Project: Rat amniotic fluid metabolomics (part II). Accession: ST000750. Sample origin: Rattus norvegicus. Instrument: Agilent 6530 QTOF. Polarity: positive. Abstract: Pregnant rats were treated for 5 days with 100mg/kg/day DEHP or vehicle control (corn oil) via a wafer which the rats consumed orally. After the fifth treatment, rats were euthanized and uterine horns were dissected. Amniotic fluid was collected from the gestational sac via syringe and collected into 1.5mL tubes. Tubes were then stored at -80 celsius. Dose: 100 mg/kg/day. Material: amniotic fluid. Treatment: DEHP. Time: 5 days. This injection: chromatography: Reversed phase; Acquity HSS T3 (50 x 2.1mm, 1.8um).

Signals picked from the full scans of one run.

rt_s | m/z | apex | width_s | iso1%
1516 | 883.765 | 3.8e3 | 16 | -
1516 | 927.733 | 3.0e3 | 22 | -
1516 | 214.984 | 2.4e3 | 31 | -
1516 | 309.213 | 2.1e3 | 6 | -
1517 | 804.626 | 2.5e3 | 6 | 76
1518 | 827.707 | 2.4e3 | 17 | 68
1518 | 397.382 | 5.3e3 | 5 | 31
1518 | 713.582 | 4.4e3 | 9 | 58
1518 | 182.971 | 3.9e3 | 39 | -
1519 | 826.545 | 2.9e3 | 5 | 56
1519 | 402.764 | 2.7e3 | 5 | 43
1519 | 401.766 | 4.3e3 | 6 | -
1519 | 778.575 | 3.7e3 | 17 | 58
1520 | 857.649 | 2.7e3 | 5 | -
1520 | 728.556 | 2.5e3 | 8 | 58
1520 | 800.566 | 2.0e3 | 16 | -
1520 | 812.616 | 9.1e3 | 8 | 54
1520 | 818.603 | 4.5e3 | 5 | 56
1520 | 426.286 | 3.8e3 | 9 | -
1520 | 718.597 | 3.0e3 | 3 | 55
1520 | 780.621 | 2.4e3 | 4 | -
1520 | 383.758 | 2.3e3 | 7 | -
1520 | 794.585 | 2.0e3 | 5 | -
1521 | 759.638 | 1.2e4 | 6 | 51
1521 | 399.296 | 9.4e3 | 6 | 47
1521 | 858.608 | 5.3e3 | 5 | 65
1521 | 774.545 | 4.6e3 | 6 | 60
1521 | 816.583 | 3.5e3 | 6 | 60
1521 | 796.609 | 2.5e3 | 8 | -
1522 | 830.647 | 1.2e4 | 6 | 53
1522 | 395.757 | 9.4e3 | 6 | 48
1522 | 752.559 | 1.0e4 | 5 | 57
1522 | 393.275 | 5.6e3 | 3 | -
1522 | 590.550 | 2.4e3 | 3 | -
1522 | 794.601 | 2.1e3 | 6 | -
1522 | 437.786 | 2.1e3 | 7 | -
1523 | 765.380 | 9.2e3 | 5 | 48
1523 | 755.350 | 2.8e3 | 5 | 60
1523 | 590.544 | 2.1e3 | 5 | -
1523 | 371.718 | 9.3e3 | 4 | 51
1523 | 694.499 | 9.1e3 | 5 | -
1523 | 425.785 | 6.1e3 | 10 | -
1523 | 790.411 | 4.4e3 | 5 | 62
1523 | 722.526 | 4.4e3 | 5 | 45
1523 | 747.408 | 3.7e3 | 5 | 54
1523 | 701.412 | 3.2e3 | 5 | 45
1525 | 127.956 | 9.1e3 | 14 | -
1525 | 167.063 | 4.8e3 | 6 | -
1525 | 295.196 | 2.7e3 | 4 | -
1526 | 401.779 | 3.8e3 | 6 | -
1526 | 836.594 | 2.2e3 | 6 | -
1526 | 290.934 | 2.0e3 | 7 | -
1527 | 182.970 | 3.8e3 | 25 | -
1527 | 842.560 | 3.4e3 | 6 | 54
1527 | 412.802 | 2.8e3 | 7 | -
1527 | 846.565 | 2.2e3 | 6 | -
1527 | 506.363 | 2.2e3 | 12 | -
1528 | 852.572 | 3.6e3 | 4 | 50
1528 | 305.017 | 2.8e3 | 35 | -
1529 | 409.768 | 2.8e3 | 8 | 42
1529 | 309.209 | 2.3e3 | 6 | -
1529 | 631.577 | 2.2e3 | 5 | 43
1529 | 117.958 | 1.9e3 | 12 | -
1529 | 408.765 | 4.8e3 | 9 | 53
1530 | 713.579 | 3.5e3 | 11 | -
1531 | 170.988 | 2.1e3 | 20 | -
1531 | 689.160 | 6.4e3 | 5 | 63
1531 | 304.949 | 2.2e3 | 8 | -
1532 | 663.496 | 9.4e3 | 5 | 45
1532 | 684.203 | 4.2e3 | 5 | 68
1532 | 835.607 | 3.2e3 | 11 | 43
1532 | 712.234 | 2.3e3 | 5 | 70
1532 | 850.676 | 2.2e3 | 6 | -
1532 | 426.287 | 3.8e3 | 6 | 47
1533 | 100.962 | 2.1e3 | 36 | -
1533 | 901.727 | 2.0e3 | 14 | -
1533 | 697.581 | 4.2e3 | 64 | -
1533 | 851.704 | 2.7e3 | 14 | -
1533 | 670.564 | 2.2e3 | 19 | -
1533 | 395.223 | 2.0e3 | 21 | -
1534 | 797.625 | 2.2e3 | 3 | -
1534 | 718.601 | 4.3e3 | 5 | 54
1534 | 713.554 | 3.1e3 | 3 | -
1534 | 295.194 | 2.7e3 | 27 | -
1534 | 128.980 | 2.3e3 | 55 | -
1535 | 412.805 | 3.0e3 | 5 | -
1535 | 418.289 | 2.7e3 | 3 | -
1535 | 127.963 | 8.5e3 | 7 | -
1535 | 392.765 | 5.0e3 | 5 | 19
1535 | 796.612 | 4.6e3 | 7 | 51
1535 | 903.737 | 2.4e3 | 13 | -
1536 | 818.608 | 5.2e3 | 7 | 60
1536 | 746.576 | 4.1e3 | 4 | 67
1536 | 393.276 | 3.1e3 | 7 | -
1536 | 768.568 | 2.6e3 | 5 | 47
1536 | 903.747 | 1.9e3 | 5 | -
1536 | 412.304 | 5.2e3 | 7 | -
1536 | 808.623 | 2.9e3 | 8 | -
1536 | 786.644 | 2.8e3 | 6 | -
1536 | 418.279 | 2.1e3 | 3 | -
1537 | 807.629 | 5.3e3 | 6 | -
1537 | 994.715 | 3.5e3 | 5 | 72
1537 | 158.994 | 2.4e3 | 3 | -
1537 | 808.088 | 2.0e3 | 4 | -
1538 | 878.587 | 5.2e3 | 7 | 50
1538 | 141.963 | 6.7e3 | 4 | -
1538 | 964.534 | 3.2e3 | 8 | 64
1538 | 872.569 | 2.9e3 | 7 | 59
1538 | 478.763 | 2.5e3 | 8 | -
1539 | 506.360 | 5.4e3 | 6 | 33
1539 | 868.558 | 5.2e3 | 8 | 56
1539 | 167.065 | 4.7e3 | 7 | -
1539 | 811.094 | 3.8e3 | 3 | -
1539 | 838.631 | 2.6e3 | 6 | 56
1539 | 128.977 | 2.2e3 | 3 | -
1539 | 860.613 | 5.3e3 | 7 | 56
1539 | 339.188 | 2.5e3 | 4 | -
1540 | 438.793 | 1.9e3 | 9 | -
1540 | 844.619 | 5.4e3 | 6 | 57
1541 | 822.634 | 3.7e3 | 9 | 54
1541 | 290.933 | 2.0e3 | 17 | -
1542 | 434.297 | 4.1e3 | 6 | 51
1542 | 435.299 | 2.3e3 | 5 | 59
1542 | 895.618 | 2.6e3 | 7 | -
1542 | 783.630 | 2.4e3 | 5 | -
1542 | 430.795 | 2.1e3 | 11 | 55
1543 | 813.666 | 4.2e3 | 6 | 32
1543 | 467.287 | 2.4e3 | 8 | 57
1543 | 214.985 | 2.4e3 | 42 | -
1543 | 891.605 | 2.0e3 | 4 | 71
1543 | 191.022 | 1.9e3 | 55 | -
1544 | 666.568 | 2.5e3 | 6 | -
1544 | 577.482 | 2.5e3 | 5 | -
1544 | 168.015 | 2.0e3 | 32 | -
1544 | 400.301 | 2.0e3 | 7 | 57
1547 | 127.980 | 6.0e3 | 17 | -
1547 | 316.234 | 2.1e3 | 5 | 51
1547 | 408.768 | 2.4e3 | 6 | -
1547 | 395.221 | 2.0e3 | 12 | -
1548 | 927.734 | 5.1e3 | 63 | -
1549 | 127.963 | 9.1e3 | 4 | -
1549 | 170.989 | 2.1e3 | 14 | -
1549 | 336.226 | 2.3e3 | 5 | -
1549 | 973.725 | 2.1e3 | 63 | 76
1550 | 669.558 | 4.6e3 | 40 | 58
1550 | 318.950 | 2.1e3 | 9 | -
1550 | 711.556 | 1.9e3 | 36 | 64
1551 | 128.979 | 2.3e3 | 9 | -
1552 | 926.729 | 1.1e4 | 60 | -
1552 | 272.946 | 3.7e3 | 57 | -
1552 | 975.739 | 2.5e3 | 55 | -
1552 | 169.082 | 2.7e3 | 8 | -
1554 | 305.017 | 2.8e3 | 8 | -
1554 | 270.935 | 2.7e3 | 37 | -
1554 | 426.795 | 2.4e3 | 12 | 68
1554 | 341.243 | 2.5e3 | 5 | -
1555 | 158.996 | 2.5e3 | 24 | -
1556 | 715.529 | 5.8e3 | 6 | 49
1556 | 672.579 | 2.5e3 | 18 | -
1557 | 182.969 | 4.0e3 | 26 | -
1557 | 411.810 | 2.7e3 | 5 | -
1557 | 229.942 | 2.5e3 | 81 | -
1557 | 185.108 | 5.1e3 | 3 | -
1557 | 304.950 | 2.1e3 | 5 | -
1558 | 603.498 | 3.0e3 | 7 | 43
1559 | 587.548 | 3.7e3 | 6 | 46
1560 | 295.195 | 2.9e3 | 13 | -
1561 | 616.562 | 7.3e3 | 6 | 46
1561 | 156.986 | 3.5e3 | 73 | -
1561 | 318.952 | 2.1e3 | 5 | -
1561 | 185.111 | 4.7e3 | 49 | -
1561 | 329.243 | 2.5e3 | 7 | 46
1561 | 128.979 | 2.2e3 | 23 | -
1562 | 295.196 | 2.7e3 | 7 | -
1562 | 205.988 | 2.0e3 | 62 | -
1562 | 157.082 | 2.0e3 | 15 | -
1563 | 691.529 | 4.4e3 | 11 | -
1563 | 692.546 | 2.5e3 | 3 | -
1563 | 155.128 | 2.4e3 | 167 | -
1563 | 811.678 | 2.1e3 | 6 | -
1564 | 424.817 | 3.8e3 | 6 | 79
1564 | 304.951 | 2.2e3 | 6 | -
1564 | 100.962 | 2.0e3 | 21 | -
1564 | 270.934 | 2.4e3 | 12 | -
1564 | 810.672 | 2.4e3 | 6 | -
1565 | 409.772 | 6.1e3 | 6 | 48
1565 | 384.767 | 2.9e3 | 8 | 61
1566 | 780.591 | 4.0e3 | 7 | 57
1566 | 178.950 | 2.4e3 | 109 | -
1566 | 305.018 | 2.3e3 | 5 | -
1566 | 730.576 | 2.2e3 | 7 | 52
1566 | 928.739 | 2.0e3 | 52 | -
1567 | 158.995 | 2.7e3 | 18 | -
1568 | 323.228 | 2.0e3 | 24 | -
1568 | 210.009 | 1.9e3 | 51 | -
1568 | 426.318 | 4.2e3 | 9 | 63
1568 | 856.743 | 2.2e3 | 69 | -
1568 | 419.309 | 2.2e3 | 9 | -
1569 | 665.512 | 1.0e4 | 7 | -
1569 | 393.791 | 2.0e3 | 7 | 70
1569 | 813.685 | 3.0e3 | 9 | 56
1569 | 748.621 | 2.1e3 | 11 | -
1570 | 855.740 | 3.6e3 | 83 | -
1570 | 170.991 | 1.9e3 | 22 | -
1571 | 304.261 | 2.6e3 | 31 | -
1571 | 951.739 | 2.5e3 | 40 | -
1571 | 100.960 | 2.0e3 | 2 | -
1571 | 295.194 | 2.6e3 | 18 | -
1573 | 185.109 | 4.2e3 | 7 | -
1573 | 144.978 | 3.9e3 | 12 | -
1574 | 629.515 | 2.6e3 | 7 | -
1575 | 182.973 | 3.6e3 | 3 | -
1575 | 903.738 | 4.5e3 | 42 | -
1575 | 901.723 | 4.0e3 | 50 | -
1575 | 309.209 | 3.1e3 | 131 | -
1575 | 318.948 | 2.0e3 | 26 | -
1576 | 157.083 | 2.3e3 | 37 | -
1576 | 336.223 | 2.6e3 | 64 | -
1576 | 309.211 | 2.4e3 | 5 | -
1577 | 304.254 | 3.1e3 | 6 | -
1577 | 270.935 | 2.6e3 | 13 | -
1577 | 304.946 | 2.1e3 | 6 | -
1578 | 290.931 | 2.1e3 | 4 | -
1579 | 904.745 | 2.9e3 | 45 | -
1579 | 902.728 | 2.7e3 | 43 | -
1580 | 146.956 | 2.1e3 | 6 | -
1581 | 455.287 | 3.1e3 | 8 | 56
1581 | 808.658 | 2.2e3 | 6 | -
1582 | 741.543 | 2.1e3 | 9 | -
1582 | 170.993 | 1.9e3 | 5 | -
1583 | 229.940 | 2.4e3 | 7 | -
1583 | 128.977 | 2.2e3 | 13 | -
1583 | 905.754 | 4.0e3 | 44 | 59
1583 | 643.544 | 1.9e3 | 5 | -
1584 | 642.527 | 6.4e3 | 7 | -
1584 | 694.561 | 2.1e3 | 30 | -
1584 | 669.555 | 2.8e3 | 4 | -
1585 | 691.527 | 1.0e4 | 7 | 51
1586 | 117.956 | 2.7e3 | 91 | -
1586 | 949.734 | 2.2e3 | 8 | -
1587 | 187.984 | 2.9e3 | 141 | -
1587 | 899.705 | 2.0e3 | 11 | -
1588 | 812.615 | 4.2e3 | 5 | -
1588 | 832.653 | 3.5e3 | 7 | 100
1589 | 893.626 | 4.5e3 | 6 | 67
1589 | 436.305 | 4.0e3 | 7 | 47
1589 | 887.611 | 2.7e3 | 8 | 75
1589 | 989.596 | 2.5e3 | 6 | 59
1589 | 908.606 | 2.0e3 | 4 | -
1589 | 435.305 | 6.6e3 | 7 | -
1589 | 468.296 | 4.6e3 | 8 | 58
1589 | 903.688 | 4.1e3 | 2 | -
1589 | 909.608 | 2.2e3 | 6 | 66
1590 | 897.636 | 4.1e3 | 8 | 71
1590 | 833.652 | 2.7e3 | 6 | -
1590 | 182.971 | 3.8e3 | 28 | -
1590 | 463.282 | 2.8e3 | 9 | -
1591 | 820.662 | 5.4e3 | 6 | 59
1591 | 834.670 | 2.6e3 | 7 | -
1591 | 305.019 | 2.3e3 | 7 | -
1591 | 205.987 | 1.9e3 | 13 | -
1592 | 169.080 | 2.3e3 | 4 | -
1593 | 640.585 | 2.8e3 | 6 | 66
1593 | 900.707 | 1.9e3 | 6 | -
1594 | 904.742 | 2.2e3 | 23 | -
1594 | 170.990 | 2.1e3 | 23 | -
1594 | 128.981 | 2.1e3 | 7 | -
1595 | 317.242 | 4.1e3 | 5 | 50
1595 | 127.980 | 6.2e3 | 15 | -
1596 | 669.560 | 3.6e3 | 6 | -
1596 | 158.996 | 2.5e3 | 35 | -
1596 | 191.021 | 2.1e3 | 19 | -
1596 | 290.933 | 2.0e3 | 16 | -
1596 | 633.488 | 2.0e3 | 6 | -
1596 | 146.957 | 2.4e3 | 22 | -
1597 | 905.754 | 3.5e3 | 55 | -
1597 | 717.546 | 2.8e3 | 11 | 53
1597 | 697.588 | 2.4e3 | 6 | -
1598 | 304.990 | 2.1e3 | 5 | -
1598 | 168.015 | 1.9e3 | 37 | -
1598 | 188.976 | 4.3e3 | 171 | -
1599 | 671.575 | 8.4e3 | 55 | 52
1599 | 147.953 | 3.8e3 | 9 | -
1600 | 667.528 | 1.2e4 | 11 | 47
1601 | 336.223 | 2.2e3 | 13 | -
1601 | 691.532 | 3.1e3 | 7 | -
1604 | 272.947 | 4.2e3 | 181 | -
1604 | 850.676 | 2.2e3 | 7 | -
1606 | 127.980 | 6.3e3 | 16 | -
1608 | 304.951 | 2.0e3 | 3 | -
1609 | 127.956 | 9.0e3 | 16 | -
1609 | 711.571 | 2.0e3 | 4 | -
1610 | 649.514 | 2.0e3 | 10 | 50
1610 | 143.029 | 2.9e3 | 5 | -
1612 | 330.250 | 4.3e3 | 7 | 39
1612 | 758.220 | 2.2e3 | 7 | -
1612 | 763.177 | 5.7e3 | 6 | 68
1612 | 697.581 | 2.2e3 | 5 | -
1613 | 414.320 | 2.9e3 | 7 | 54
1614 | 112.987 | 3.1e3 | 118 | -
1614 | 191.022 | 2.0e3 | 30 | -
1614 | 342.250 | 3.0e3 | 7 | 48
1614 | 951.741 | 3.0e3 | 3 | -
1614 | 789.682 | 2.3e3 | 8 | -
1615 | 670.554 | 2.2e3 | 19 | -
1615 | 214.985 | 2.4e3 | 19 | -
1616 | 309.211 | 2.4e3 | 5 | -
1617 | 950.729 | 4.1e3 | 48 | -
1618 | 146.957 | 2.4e3 | 15 | -
1619 | 949.725 | 6.3e3 | 47 | -
1619 | 182.971 | 3.4e3 | 16 | -
1619 | 900.713 | 3.3e3 | 48 | -
1619 | 673.588 | 2.9e3 | 62 | -
1620 | 801.684 | 3.8e3 | 10 | -
1620 | 951.736 | 3.1e3 | 64 | -
1620 | 625.515 | 2.0e3 | 7 | 48
1620 | 168.014 | 1.9e3 | 2 | -
1620 | 420.319 | 5.4e3 | 10 | 66
1620 | 178.948 | 2.1e3 | 5 | -
1621 | 185.990 | 5.0e3 | 170 | -
1621 | 188.979 | 3.9e3 | 6 | -
1621 | 270.935 | 2.8e3 | 42 | -
1621 | 802.688 | 2.3e3 | 9 | -
1621 | 670.598 | 2.1e3 | 6 | -
1622 | 178.950 | 2.5e3 | 41 | -
1622 | 823.669 | 2.0e3 | 10 | 55
1622 | 127.980 | 6.0e3 | 15 | -
1622 | 899.710 | 5.4e3 | 51 | -
1622 | 815.699 | 4.2e3 | 10 | 59
1622 | 205.987 | 2.3e3 | 31 | -
1623 | 837.684 | 2.2e3 | 16 | -
1623 | 158.997 | 2.7e3 | 9 | -
1624 | 427.326 | 7.5e3 | 9 | 50
1624 | 133.970 | 2.2e3 | 4 | -
1625 | 711.565 | 2.7e3 | 43 | -
1626 | 270.932 | 2.5e3 | 6 | -
1627 | 318.949 | 2.0e3 | 33 | -
1628 | 178.947 | 2.1e3 | 5 | -
1628 | 721.584 | 2.3e3 | 5 | -
1629 | 323.228 | 2.2e3 | 47 | -
1630 | 133.972 | 1.9e3 | 7 | -
1630 | 214.984 | 2.1e3 | 26 | -
1631 | 425.827 | 3.0e3 | 8 | -
1633 | 426.326 | 2.5e3 | 5 | -
1634 | 147.955 | 3.4e3 | 20 | -
1634 | 168.018 | 1.9e3 | 5 | -
1635 | 127.964 | 8.6e3 | 18 | -
1635 | 144.979 | 4.2e3 | 15 | -
1636 | 117.957 | 2.6e3 | 55 | -
1636 | 168.015 | 1.9e3 | 11 | -
1637 | 669.546 | 3.3e3 | 4 | -
1637 | 143.028 | 3.0e3 | 13 | -
1637 | 323.226 | 2.1e3 | 12 | -
1637 | 182.970 | 3.9e3 | 6 | -
1637 | 651.531 | 2.8e3 | 7 | 53
1638 | 336.223 | 2.8e3 | 92 | -
1638 | 136.063 | 1.9e3 | 21 | -
1639 | 651.535 | 2.4e3 | 5 | 62
1640 | 270.933 | 2.3e3 | 21 | -
1641 | 305.000 | 2.4e3 | 3 | -
1643 | 127.957 | 8.5e3 | 26 | -
1643 | 976.744 | 3.3e3 | 59 | -
1644 | 929.755 | 2.2e3 | 77 | -
1644 | 170.989 | 2.1e3 | 20 | -
1644 | 144.980 | 4.3e3 | 14 | -
1645 | 975.741 | 4.5e3 | 59 | -
1645 | 369.352 | 4.4e3 | 71 | -
1646 | 191.023 | 2.0e3 | 10 | -
1646 | 182.969 | 3.3e3 | 11 | -
1646 | 698.593 | 2.4e3 | 21 | 39
1647 | 719.564 | 3.3e3 | 11 | 50
1648 | 158.995 | 2.8e3 | 71 | -
1649 | 229.942 | 2.9e3 | 83 | -
1649 | 144.065 | 2.7e3 | 11 | -
1649 | 168.015 | 1.9e3 | 38 | -
1649 | 205.988 | 1.9e3 | 87 | -
1649 | 146.956 | 2.4e3 | 17 | -
1652 | 343.792 | 4.4e3 | 7 | 49
1652 | 648.628 | 3.3e3 | 7 | 54
1652 | 295.195 | 3.2e3 | 70 | -
1652 | 305.016 | 2.5e3 | 11 | -
1653 | 178.947 | 2.2e3 | 6 | -
1654 | 669.546 | 5.9e3 | 9 | -
1654 | 214.985 | 2.1e3 | 16 | -
1654 | 344.295 | 1.9e3 | 3 | -
1654 | 270.935 | 2.3e3 | 22 | -
1654 | 178.951 | 2.0e3 | 10 | -
1656 | 147.952 | 3.2e3 | 4 | -
1656 | 673.589 | 2.6e3 | 31 | -
1657 | 185.113 | 3.9e3 | 5 | -
1657 | 323.227 | 2.1e3 | 11 | -
1658 | 128.983 | 2.3e3 | 7 | -
1659 | 178.950 | 2.2e3 | 15 | -
1660 | 127.956 | 8.0e3 | 11 | -
1662 | 323.226 | 2.0e3 | 3 | 32
1662 | 146.956 | 1.9e3 | 7 | -
1663 | 139.988 | 3.1e3 | 6 | -
1663 | 128.975 | 2.0e3 | 6 | -
1665 | 305.018 | 2.5e3 | 6 | -
1665 | 323.229 | 1.9e3 | 8 | -
